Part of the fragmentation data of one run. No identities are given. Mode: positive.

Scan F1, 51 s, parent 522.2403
         M/Z     Relative
     260.993           41
     337.021           66
     393.086          322
     449.148          999
     505.214           96
     522.239          201

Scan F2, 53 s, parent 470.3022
         M/Z     Relative
     102.129          142
     133.087          105
     327.202          185
     389.339          159
     399.327           90
     417.338          187
     435.309           98
     435.345          133
     453.345          661
     470.300          999

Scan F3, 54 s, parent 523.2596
         M/Z     Relative
     337.020           20
     338.027           32
     393.084           71
     394.090          114
     437.200           16
     438.195           19
     449.156           63
     450.153          364
     506.223           81
     523.264          999

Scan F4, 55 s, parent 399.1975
         M/Z     Relative
     119.084          206
     175.013           89
     227.051          108
     256.965          104
     287.068          260
     317.115          225
     338.968          157
     343.130          964
     381.318           83
     399.195          999

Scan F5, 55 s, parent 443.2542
         M/Z     Relative
      59.063          294
     119.086           29
     147.114           24
     338.996           17
     389.342          119
     407.355           52
     425.362           35
     426.345           12
     443.252          999

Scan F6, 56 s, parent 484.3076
         M/Z     Relative
      88.113          347
     317.243           20
     389.327           17
     389.347           20
     403.358          124
     413.343          134
     431.352          254
     449.362          207
     467.369          197
     484.307          999

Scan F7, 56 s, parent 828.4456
         M/Z     Relative
     119.085          144
     263.123          126
     397.201          999
     414.229          897
     415.212          452
     432.237          347
     437.191           55
     438.201          141
     768.266           54
     828.441          674

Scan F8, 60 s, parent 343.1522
         M/Z     Relative
     105.033          247
     163.075          999
     302.143          355

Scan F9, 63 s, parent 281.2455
         M/Z     Relative
     121.028           65
     149.022          645
     150.026          807
     151.028          999
     206.090           87
     207.091          203
     281.248          263

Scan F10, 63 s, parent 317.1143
         M/Z     Relative
     109.101           14
     246.230           34
     254.255           25
     256.966           65
     264.240           55
     281.254           23
     282.250          357
     300.263          129
     317.116          999

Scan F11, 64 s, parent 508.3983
         M/Z     Relative
     223.163          117
     230.249          362
     377.258          109
     385.344           98
     403.355          259
     413.337          121
     437.339          277
     455.353          527
     473.358          999
     491.374          770

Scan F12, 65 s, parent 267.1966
         M/Z     Relative
      80.976           70
      98.984          999
     155.045          241
     211.109          249

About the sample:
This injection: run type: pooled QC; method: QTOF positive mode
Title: Metabolomics Workbench ST000683 - GNPS - Untargeted Lipidomics for hepatic lipid profile wild type versus knockout
